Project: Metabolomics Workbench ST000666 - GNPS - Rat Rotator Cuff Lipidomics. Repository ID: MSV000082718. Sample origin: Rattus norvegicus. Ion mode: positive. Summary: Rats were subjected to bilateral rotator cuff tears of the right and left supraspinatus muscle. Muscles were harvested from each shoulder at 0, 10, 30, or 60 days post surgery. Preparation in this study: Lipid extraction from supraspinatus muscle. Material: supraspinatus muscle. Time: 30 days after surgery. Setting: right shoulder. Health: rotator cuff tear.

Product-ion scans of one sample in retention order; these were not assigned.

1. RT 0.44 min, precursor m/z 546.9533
	202.9690=0.380
	218.9451=0.467
	262.9808=0.720
	284.9718=0.485
	300.9457=0.533
	344.9849=1.000
	427.1732=0.214
	453.1563=0.377
	453.2094=0.908
	453.2678=0.216
	453.3030=0.200
	464.9549=0.437
	465.2360=0.210
	546.9580=0.264

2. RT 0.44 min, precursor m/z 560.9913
	262.9828=0.458
	284.9729=0.595
	300.9458=0.446
	314.9823=0.522
	344.9861=1.000
	366.9795=0.413
	453.1757=0.388
	453.2117=0.921
	453.2548=0.665
	465.2053=0.581
	478.9900=0.488
	546.9646=0.540
	547.2723=0.648
	560.9913=0.721

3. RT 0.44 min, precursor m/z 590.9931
	202.9633=0.149
	262.9799=0.416
	284.9713=0.178
	300.9452=0.165
	344.9847=1.000
	396.9923=0.132
	426.9867=0.161
	453.2218=0.180
	453.2671=0.151
	464.9527=0.242
	478.9939=0.251
	508.9939=0.408
	561.2572=0.161
	590.9953=0.480

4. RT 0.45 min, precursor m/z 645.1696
	262.9825=0.562
	300.9522=0.137
	336.9616=0.134
	344.9826=1.000
	426.9875=0.145
	453.2245=0.177
	478.9952=0.209
	508.9925=0.393
	531.1114=0.132
	590.9913=0.330
	591.0372=0.171
	591.2291=0.171
	617.1676=0.272
	645.1775=0.253

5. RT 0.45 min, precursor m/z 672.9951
	262.9833=0.420
	344.9849=1.000
	426.9884=0.294
	508.9977=0.679
	531.1630=0.166
	590.9891=0.325
	591.2590=0.243
	591.2915=0.192
	617.1790=0.578
	618.1570=0.152
	645.1609=0.204
	645.2587=0.128
	645.2948=0.186
	672.9905=0.140

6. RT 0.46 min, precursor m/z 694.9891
	262.9820=0.263
	344.9865=0.953
	426.9893=0.321
	453.2613=0.221
	508.9886=0.883
	573.1805=0.207
	617.1738=0.516
	632.1703=0.292
	635.1823=1.000
	645.0799=0.206
	645.1727=0.384
	645.2343=0.260
	672.9910=0.375
	673.1359=0.301

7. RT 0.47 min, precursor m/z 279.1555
	98.9750=0.032
	149.0226=0.616
	158.9964=0.064
	159.0332=0.050
	177.0058=0.038
	201.0469=0.161
	205.0853=0.040
	217.0169=0.039
	219.0568=0.068
	261.0772=0.035
	261.1103=1.000
	279.1570=0.182

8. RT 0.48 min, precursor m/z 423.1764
	149.0224=0.321
	201.0478=0.157
	214.9547=0.089
	219.0575=0.289
	261.1127=0.440
	279.0949=1.000
	279.1280=0.126
	279.1611=0.496
	279.2004=0.221
	323.1239=0.350
	352.9994=0.185
	363.0684=0.151
	371.0026=0.118
	381.0722=0.177

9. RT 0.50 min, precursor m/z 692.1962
	319.2418=0.031
	337.2568=0.074
	355.2643=1.000
	373.2751=0.483
	391.2848=0.044
	426.1421=0.523
	426.2538=0.038
	426.3228=0.323
	618.1553=0.146
	619.1636=0.049
	632.1724=0.417
	634.1877=0.031
	661.2115=0.074

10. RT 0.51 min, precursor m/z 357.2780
	59.0629=0.054
	135.1143=0.071
	161.1304=0.105
	217.0179=0.816
	219.1743=0.121
	237.1669=0.084
	354.9802=0.064
	355.1250=0.107
	355.1506=0.089
	355.1858=0.094
	355.2172=0.075
	355.2389=0.075
	355.2654=1.000
	357.2802=0.525

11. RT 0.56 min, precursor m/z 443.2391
	217.0188=0.649
	238.0878=0.080
	239.1480=0.073
	267.1204=0.198
	356.1465=0.082
	365.1350=0.183
	387.1791=0.814
	399.1735=0.092
	411.0506=0.113
	411.1676=0.241
	415.2118=0.195
	432.1832=0.122
	432.2386=1.000
	432.2858=0.206

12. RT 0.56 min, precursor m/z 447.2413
	59.0625=1.000
	60.0660=0.139
	195.0345=0.187
	253.0892=0.102
	387.1729=0.038
	399.1776=0.101
	429.3388=0.030
	432.2381=0.040
	443.2370=0.380
	447.2401=0.940

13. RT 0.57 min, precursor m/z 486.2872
	100.1127=0.147
	105.0715=0.033
	195.0349=0.209
	217.0165=0.047
	253.0852=0.048
	388.1748=0.040
	428.2245=0.033
	443.2386=0.192
	447.1666=0.047
	447.2061=0.034
	447.2425=1.000
	447.2909=0.126
	447.3119=0.091
	486.2844=0.312

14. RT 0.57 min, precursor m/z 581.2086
	195.0343=1.000
	443.2335=0.033
	447.2416=0.368
	447.2986=0.034
	486.2855=0.230
	581.2125=0.118

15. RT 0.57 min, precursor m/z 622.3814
	195.0356=1.000
	219.1751=0.920
	306.1240=0.146
	371.0645=0.100
	387.0625=0.082
	404.2089=0.126
	447.2420=0.585
	486.1442=0.146
	486.2812=0.173
	532.1216=0.096
	581.2127=0.291
	592.1350=0.152
	592.2617=0.718
	622.3806=0.774

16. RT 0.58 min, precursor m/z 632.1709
	195.0349=0.366
	219.1739=0.645
	387.1781=0.108
	438.1911=0.106
	447.2390=0.275
	486.2883=0.231
	573.1551=0.112
	581.2109=0.135
	581.2448=0.157
	592.2396=0.151
	592.2621=0.108
	622.3262=0.105
	622.3784=0.543
	632.1732=1.000

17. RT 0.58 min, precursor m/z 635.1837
	195.0343=0.051
	219.1740=0.131
	438.1982=0.097
	447.2371=0.077
	500.1529=0.146
	558.1551=0.068
	573.1779=0.190
	581.2065=0.051
	581.2267=0.050
	592.2676=0.050
	617.1818=0.051
	622.3783=0.161
	632.1722=0.326
	635.1826=1.000

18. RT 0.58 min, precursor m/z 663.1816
	438.1980=0.066
	500.1526=0.147
	558.1562=0.151
	573.1852=0.149
	581.2153=0.047
	592.2567=0.083
	617.1691=0.112
	618.1846=0.073
	622.3749=0.085
	632.1674=0.211
	632.1972=0.085
	634.1951=0.047
	635.1805=1.000
	663.1765=0.216

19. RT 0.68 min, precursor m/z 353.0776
	59.0619=0.071
	146.8702=0.073
	148.8874=0.107
	156.0942=0.035
	162.0552=0.146
	180.1460=0.032
	229.1094=0.038
	232.9854=0.116
	250.9931=0.138
	269.0003=0.124
	292.9966=0.058
	293.0162=0.066
	311.0150=0.215
	353.0785=1.000

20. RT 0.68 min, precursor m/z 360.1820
	149.0594=0.101
	163.0756=0.057
	214.9526=0.093
	232.9673=0.051
	269.0019=0.167
	276.9672=0.040
	287.0156=0.048
	311.0155=0.087
	353.0769=0.675
	353.1909=0.051
	353.2197=0.052
	353.2586=0.061
	353.2812=0.035
	360.1806=1.000

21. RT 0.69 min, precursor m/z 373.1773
	59.0629=1.000
	353.0804=0.041
	360.1804=0.124
	373.1767=0.147

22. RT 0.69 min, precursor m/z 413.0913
	149.0586=0.102
	160.9900=0.100
	178.9996=0.076
	197.0106=0.056
	268.9979=0.069
	289.9475=0.062
	311.0142=0.083
	353.0779=0.090
	357.2181=0.146
	360.1809=0.275
	371.0795=0.190
	373.1767=0.959
	373.2479=1.000
	413.0900=0.823

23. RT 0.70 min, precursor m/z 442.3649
	59.0629=0.117
	178.9992=0.063
	197.0119=0.119
	250.9916=0.065
	267.0537=0.135
	269.0091=0.076
	357.2128=0.083
	360.1855=0.133
	371.0770=0.098
	373.1775=0.413
	373.2475=0.404
	413.0922=1.000
	413.3092=0.187
	442.3607=0.266

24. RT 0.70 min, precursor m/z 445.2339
	59.0626=0.615
	311.0113=0.027
	357.2121=0.024
	360.1830=0.031
	371.0789=0.022
	373.1784=0.068
	373.2478=0.110
	407.3273=0.019
	413.0905=0.191
	413.2644=0.037
	413.3060=0.037
	442.3682=0.168
	445.2387=1.000

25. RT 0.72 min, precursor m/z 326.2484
	59.0623=0.066
	145.1045=0.052
	151.1112=0.050
	179.1427=0.183
	189.1637=0.035
	195.0355=0.567
	231.2130=0.033
	237.0820=0.550
	277.2159=0.273
	282.2094=0.029
	295.1761=0.037
	295.2169=0.100
	296.2045=0.044
	326.2494=1.000

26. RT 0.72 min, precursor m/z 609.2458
	59.0624=0.058
	154.0869=0.031
	195.0350=0.455
	219.1723=0.070
	237.0855=0.112
	277.2144=0.061
	295.2150=0.050
	326.2464=0.444
	340.1869=0.039
	356.2127=0.202
	372.2429=1.000
	372.3346=0.032
	609.2464=0.283

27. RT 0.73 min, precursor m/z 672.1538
	195.0347=0.041
	326.2482=0.033
	372.2447=0.074
	555.1681=0.046
	609.2419=0.063
	614.1815=1.000
	654.1266=0.088

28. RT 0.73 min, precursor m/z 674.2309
	557.1629=0.053
	614.1827=0.294
	616.1766=1.000
	674.2304=0.192

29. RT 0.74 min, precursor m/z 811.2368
	616.1774=0.235
	617.1802=1.000
	656.1711=0.092
	698.1792=0.034

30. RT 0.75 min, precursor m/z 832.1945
	558.1670=0.051
	616.1777=0.229
	617.1804=1.000
	638.1603=0.050
	656.1716=0.066
	811.2122=0.478
	832.1895=0.485

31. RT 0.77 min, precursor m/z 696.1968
	498.1499=0.136
	521.1396=0.052
	557.1641=0.719
	579.1418=0.038
	594.1728=0.032
	615.1875=0.209
	616.1763=1.000
	636.1620=0.153
	654.1743=0.159
	656.1708=0.215

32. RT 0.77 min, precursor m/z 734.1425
	557.1633=0.032
	616.1773=1.000
	672.1364=0.140
	674.2308=0.206
	714.1503=0.080
	734.1469=0.034

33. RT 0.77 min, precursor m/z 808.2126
	557.1631=0.048
	614.1833=0.263
	616.1776=1.000
	656.1687=0.032
	672.1386=0.035
	674.2291=0.093
	734.2534=0.031
	808.2123=0.312

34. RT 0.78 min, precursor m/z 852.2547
	557.1631=0.076
	616.1777=1.000
	810.2104=0.198
	852.2556=0.106

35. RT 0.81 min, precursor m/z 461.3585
	59.0630=0.395
	147.1160=0.022
	161.1346=0.028
	185.1339=0.024
	203.1435=0.168
	219.1739=0.719
	264.2320=0.116
	316.1472=0.032
	341.1444=0.024
	364.3158=0.024
	403.1745=0.026
	416.2191=0.065
	461.3605=1.000

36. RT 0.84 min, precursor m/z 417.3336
	59.0632=1.000
	149.1335=0.035
	191.1558=0.072
	191.1787=0.279
	289.9908=0.076
	320.2817=0.038
	417.3335=0.851

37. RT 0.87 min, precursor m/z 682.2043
	481.4216=0.043
	498.1516=0.062
	505.1682=0.089
	523.1811=0.085
	551.2670=1.000
	551.3671=0.058
	578.2083=0.066
	604.1724=0.049
	622.1865=0.976
	640.1978=0.637
	647.1671=0.375
	647.2012=0.123
	647.2378=0.055
	682.2065=0.540

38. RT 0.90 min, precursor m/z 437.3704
	59.0629=0.026
	163.0753=0.611
	343.1563=0.034
	357.3093=0.029
	367.3007=0.054
	375.3300=0.026
	384.3268=0.127
	385.3116=0.247
	402.3381=0.281
	403.3232=0.133
	419.3642=0.068
	420.3474=0.162
	437.3746=1.000

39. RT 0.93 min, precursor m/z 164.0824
	51.0261=0.072
	52.0286=0.013
	52.0365=0.012
	53.0419=0.186
	54.0449=0.167
	55.0237=0.015
	77.0364=0.017
	78.0447=0.073
	105.0338=0.248
	105.0544=0.020
	106.0366=0.372
	164.0789=1.000

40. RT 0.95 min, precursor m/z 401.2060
	59.0633=1.000
	365.1371=0.187
	388.2134=0.131
	401.2079=0.399

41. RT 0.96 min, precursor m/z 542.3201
	184.0726=0.982
	365.1369=0.137
	388.2112=0.145
	401.2078=0.711
	524.3187=0.030
	542.3263=1.000

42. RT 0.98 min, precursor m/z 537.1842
	184.0732=0.132
	195.0352=1.000
	518.3249=0.223
	537.1884=0.044

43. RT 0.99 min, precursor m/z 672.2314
	195.0353=0.390
	518.3217=0.102
	537.1839=0.055
	555.1645=0.067
	614.1793=1.000
	654.1224=0.087
	672.2317=0.182

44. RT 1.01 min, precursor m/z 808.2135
	557.1661=0.035
	614.1822=0.795
	616.1780=1.000
	674.2292=0.142
	734.2540=0.047
	808.2125=0.745

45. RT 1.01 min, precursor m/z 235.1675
	57.0728=0.168
	174.8777=0.059
	179.1076=0.175
	179.1212=0.044
	193.0119=0.031
	235.1684=1.000

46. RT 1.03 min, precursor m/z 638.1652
	498.1500=0.117
	557.1650=0.563
	616.1791=1.000

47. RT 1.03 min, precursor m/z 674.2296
	557.1649=0.076
	614.1813=0.230
	616.1781=1.000
	674.2295=0.189

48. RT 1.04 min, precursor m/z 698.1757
	521.1405=0.088
	557.1626=0.103
	594.1696=0.089
	614.1803=0.227
	616.1785=1.000
	638.1614=0.311
	656.1699=0.534
	674.2307=0.123
	698.1825=0.345

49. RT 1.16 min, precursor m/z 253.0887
	59.0633=0.392
	116.9685=0.318
	195.0364=1.000
	253.0897=0.062

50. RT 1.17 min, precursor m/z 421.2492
	149.0236=0.054
	199.0714=0.149
	274.9720=0.078
	275.0098=0.056
	279.0962=0.098
	279.1611=0.060
	281.1822=0.079
	299.1602=0.252
	338.9631=0.070
	339.2551=0.075
	398.3277=1.000
	399.2516=0.575
	399.3297=0.541
	421.2505=0.322

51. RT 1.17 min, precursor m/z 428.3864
	59.0630=0.275
	136.0609=0.062
	199.0745=0.142
	274.2728=0.143
	279.1617=0.073
	299.1593=0.177
	338.9640=0.122
	398.3268=1.000
	399.2482=0.357
	399.3307=0.448
	421.2321=0.218
	421.2495=0.169
	421.3645=0.124
	428.3803=0.354

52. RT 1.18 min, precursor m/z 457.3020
	59.0624=0.330
	269.1662=0.104
	274.9993=0.105
	299.1648=0.250
	396.9898=0.181
	398.3249=1.000
	399.2519=0.704
	399.3316=0.446
	420.9854=0.097
	421.2423=0.290
	421.3656=0.154
	428.3268=0.262
	428.3879=0.303
	457.3080=0.304

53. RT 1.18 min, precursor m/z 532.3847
	299.1646=0.150
	398.3243=0.574
	399.2593=0.196
	399.3254=0.306
	399.3377=0.093
	403.2299=0.131
	421.2443=0.400
	421.3177=0.173
	428.2959=0.126
	428.3918=0.290
	457.3040=0.340
	473.2008=0.122
	515.3619=0.458
	532.3827=1.000

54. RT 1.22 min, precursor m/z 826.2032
	557.1650=0.057
	616.1770=1.000
	632.1724=0.143
	810.2054=0.381
	826.1992=0.213

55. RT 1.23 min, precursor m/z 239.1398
	84.0838=0.087
	98.9749=0.076
	152.0664=0.070
	154.0858=0.102
	155.0437=0.154
	155.0779=0.055
	157.0280=0.099
	163.0754=0.198
	170.0839=0.116
	175.0400=0.168
	197.0400=0.080
	197.0907=0.423
	198.9924=0.076
	239.1380=1.000

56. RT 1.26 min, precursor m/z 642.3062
	343.1946=0.055
	383.2587=0.067
	385.2748=0.103
	479.1874=0.038
	507.2495=0.396
	523.2166=0.036
	526.2866=0.148
	566.3223=1.000
	582.2901=0.157
	642.3102=0.611

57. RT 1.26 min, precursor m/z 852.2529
	343.1949=0.088
	385.2749=0.052
	479.1876=0.043
	507.2511=0.148
	523.2160=0.034
	526.2605=0.055
	526.2852=0.035
	566.3230=0.482
	582.2841=0.176
	616.1788=0.809
	642.3087=0.691
	792.2077=0.028
	852.2575=1.000

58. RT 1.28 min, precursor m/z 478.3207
	337.2744=0.305
	424.3440=0.192
	434.2588=0.040
	442.3539=0.131
	472.3441=0.033
	478.3222=1.000

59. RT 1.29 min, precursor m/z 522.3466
	184.0733=0.252
	185.0760=0.117
	186.0776=0.075
	203.1792=0.030
	269.2289=0.040
	361.2756=0.943
	478.3228=0.143
	494.3262=0.274
	502.2906=0.633
	504.3347=0.062
	522.3461=1.000

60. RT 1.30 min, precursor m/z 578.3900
	184.0734=0.266
	337.2778=0.073
	361.2776=0.090
	483.2514=0.436
	494.3332=0.096
	502.2948=0.071
	502.3247=0.066
	518.7045=0.031
	520.3408=0.886
	522.3462=0.306
	542.3226=1.000
	578.3934=0.084

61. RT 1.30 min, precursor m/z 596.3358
	184.0737=0.606
	337.2770=0.037
	483.2477=0.204
	494.3257=0.049
	502.2893=0.047
	502.3317=0.069
	520.3388=1.000
	522.3495=0.222
	542.3215=0.538
	542.4183=0.032
	578.3881=0.086
	596.3372=0.451

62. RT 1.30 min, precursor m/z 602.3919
	184.0733=0.889
	483.2477=0.121
	502.3170=0.036
	520.3423=0.628
	522.3463=0.077
	526.3277=0.036
	542.3224=0.450
	544.3409=1.000
	578.4304=0.068
	596.3367=0.475

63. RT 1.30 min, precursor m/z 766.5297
	184.0736=0.440
	483.2437=0.090
	486.2862=0.040
	502.3308=0.051
	520.3404=0.293
	522.3600=0.040
	542.3237=0.223
	544.3418=1.000
	578.4097=0.051
	596.3348=0.356
	602.3179=0.079
	602.3833=0.086
	749.5255=0.065
	766.5314=0.726

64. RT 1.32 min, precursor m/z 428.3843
	59.0631=0.938
	136.0623=0.082
	303.1813=0.032
	428.3868=1.000

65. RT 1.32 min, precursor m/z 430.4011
	58.8918=0.033
	59.0638=1.000
	311.2962=0.039
	371.2872=0.041
	372.0619=0.053
	415.2213=0.058
	428.2423=0.051
	428.2724=0.066
	428.3102=0.068
	428.3384=0.116
	428.3853=0.997
	430.4019=0.988

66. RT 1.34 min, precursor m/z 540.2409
	184.0735=0.146
	464.3148=0.093
	479.1877=0.194
	482.3252=1.000
	540.2428=0.074

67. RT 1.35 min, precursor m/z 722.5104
	177.1118=0.023
	184.0720=0.025
	291.2312=0.035
	327.1993=0.022
	343.1967=0.034
	479.1888=0.228
	482.3238=0.354
	497.1996=0.026
	540.2394=0.058
	540.4410=0.051
	617.1760=0.021
	662.1581=0.034
	705.4832=0.124
	722.5043=1.000

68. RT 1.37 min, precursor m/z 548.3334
	184.0728=0.389
	526.3312=0.075
	544.3391=1.000
	548.3346=0.120

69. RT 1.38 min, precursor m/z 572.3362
	184.0727=0.625
	413.2681=0.704
	544.3390=0.040
	554.2879=0.422
	572.3345=1.000

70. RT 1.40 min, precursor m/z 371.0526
	59.0631=0.053
	116.9679=0.150
	134.9808=0.055
	152.9867=0.058
	184.8560=0.032
	192.8934=0.033
	195.0368=1.000
	268.9501=0.051
	310.9922=0.131
	329.0061=0.149
	336.3013=0.057
	355.0762=0.074
	371.0552=0.499

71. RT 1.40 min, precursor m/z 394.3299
	195.0356=0.483
	232.9844=0.141
	293.0034=0.239
	301.2974=0.121
	311.0142=0.110
	319.2941=0.122
	329.0115=0.221
	335.2953=0.132
	336.3299=0.281
	354.3372=0.562
	355.3193=0.219
	371.0541=0.492
	372.3466=0.542
	394.3306=1.000

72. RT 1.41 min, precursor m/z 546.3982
	177.1126=0.049
	184.0732=0.889
	209.1213=0.045
	291.2323=0.074
	387.2914=0.379
	389.2698=0.635
	394.3327=0.042
	403.2326=0.120
	508.3374=0.104
	508.4543=0.064
	528.3097=0.330
	529.3733=0.402
	530.2883=0.816
	546.4020=1.000

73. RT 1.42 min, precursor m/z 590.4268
	184.0729=0.544
	291.2317=0.090
	387.2937=0.049
	389.2706=0.137
	528.3039=0.048
	529.3722=0.125
	530.2874=0.121
	546.3557=0.311
	546.4025=0.264
	552.3492=0.073
	570.3569=1.000
	570.4724=0.043
	573.4011=0.215
	590.4287=0.988

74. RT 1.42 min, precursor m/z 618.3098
	184.0719=0.126
	291.2341=0.113
	389.2694=0.063
	447.2600=0.066
	529.3756=0.066
	530.2855=0.090
	546.3582=0.221
	546.3988=0.169
	558.2801=0.083
	559.1672=0.290
	570.3562=0.589
	573.4000=0.317
	590.4266=1.000
	618.3109=0.331

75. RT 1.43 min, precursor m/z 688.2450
	559.1646=0.056
	590.4317=0.063
	617.1791=0.109
	617.4299=0.033
	618.1828=1.000
	630.1899=0.433
	634.4538=0.232
	678.2393=0.048
	678.4789=0.177
	688.2430=0.085

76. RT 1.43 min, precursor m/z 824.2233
	618.1832=0.131
	630.1943=1.000
	634.4492=0.031
	688.2498=0.032
	824.2239=0.779

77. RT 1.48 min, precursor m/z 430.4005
	59.0632=1.000
	184.0721=0.039
	311.2915=0.066
	372.0673=0.050
	430.3992=0.744

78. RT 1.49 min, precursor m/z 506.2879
	209.1184=0.035
	247.2058=0.057
	291.2318=0.066
	359.2069=0.182
	361.2754=0.099
	365.2700=0.295
	430.4031=0.124
	443.2747=0.036
	461.2003=0.039
	485.3486=0.609
	502.2928=0.123
	502.3736=1.000
	506.2923=0.176

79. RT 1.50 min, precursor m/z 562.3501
	184.0728=0.503
	313.2759=0.151
	365.2707=0.031
	459.2485=0.392
	485.3479=0.037
	502.3733=0.063
	506.2924=0.034
	518.3240=1.000
	562.3511=0.686

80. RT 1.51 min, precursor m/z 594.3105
	184.0736=0.135
	369.2064=0.038
	419.1870=0.043
	449.1963=0.055
	459.2490=0.040
	475.2121=0.031
	478.2633=0.062
	505.2047=0.042
	518.3254=0.136
	534.2828=0.063
	551.2168=0.024
	562.3535=0.223
	586.3541=0.281
	594.3096=1.000

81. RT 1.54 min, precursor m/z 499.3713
	59.0626=0.312
	184.0726=0.653
	185.0754=0.329
	186.0761=0.504
	187.0812=0.131
	217.0176=0.795
	313.1469=0.056
	331.2116=0.044
	391.9711=0.047
	400.3037=0.048
	400.3440=1.000
	400.3700=0.117
	411.0430=0.162
	481.3530=0.105

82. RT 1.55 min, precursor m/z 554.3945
	184.0730=0.345
	400.3411=0.039
	413.2713=0.036
	478.3302=0.066
	496.3404=1.000
	499.3540=0.202
	554.3918=0.104

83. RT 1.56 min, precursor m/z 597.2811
	184.0727=0.178
	478.3292=0.061
	496.3406=1.000
	499.3521=0.052
	499.3792=0.033
	554.3938=0.084
	597.2836=0.281

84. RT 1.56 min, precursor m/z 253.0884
	59.0636=0.394
	116.9685=0.316
	195.0364=1.000
	237.0834=0.044
	253.0900=0.068

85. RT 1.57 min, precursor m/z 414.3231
	71.0885=0.042
	165.0908=0.141
	177.1110=0.043
	195.0367=1.000
	209.1166=0.062
	253.0886=0.084
	271.1545=0.801
	296.2968=0.238
	338.9672=0.056
	397.2947=0.667
	399.1792=0.055
	399.2551=0.070
	399.3506=0.055
	414.3205=0.370

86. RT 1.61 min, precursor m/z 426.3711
	59.0632=1.000
	60.0824=0.042
	85.0285=0.159
	144.1020=0.037
	265.2495=0.046
	269.1774=0.101
	297.2073=0.041
	311.2141=0.036
	351.3094=0.056
	367.1924=0.543
	367.2831=0.086
	368.1976=0.193
	408.3409=0.077
	409.3212=0.052

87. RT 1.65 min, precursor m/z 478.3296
	86.0985=0.028
	163.0153=0.082
	166.0630=0.033
	181.0280=0.033
	184.0729=0.026
	195.0390=0.020
	269.2249=0.023
	337.2821=0.026
	346.2745=0.591
	419.2560=0.104
	425.3375=0.026
	478.3309=1.000

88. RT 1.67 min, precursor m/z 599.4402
	104.1069=0.115
	184.0732=0.143
	459.2502=0.058
	504.3535=0.017
	518.3203=0.067
	522.3557=0.432
	545.3453=0.022
	580.3588=0.070
	580.4058=0.040
	599.4418=1.000

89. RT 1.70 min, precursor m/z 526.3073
	184.0732=0.158
	290.2857=0.137
	313.2780=0.171
	327.1982=0.261
	341.3042=0.253
	367.1939=1.000
	444.2854=0.155
	455.1605=0.163
	462.2964=0.972
	478.2598=0.132
	478.3350=0.519
	509.4064=0.412
	515.3158=0.149
	526.3024=0.178

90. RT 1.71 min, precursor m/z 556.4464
	184.0726=0.181
	415.2847=0.048
	478.3305=0.098
	496.3411=1.000
	497.3414=0.046
	498.3469=0.286
	539.4166=0.118
	554.3967=0.057
	556.4436=0.373

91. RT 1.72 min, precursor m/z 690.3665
	184.0727=0.135
	478.2607=0.053
	478.3307=0.059
	496.3402=1.000
	534.2895=0.053
	594.3099=0.512
	594.3726=0.238
	630.1926=0.073
	632.1735=0.030
	690.3694=0.181
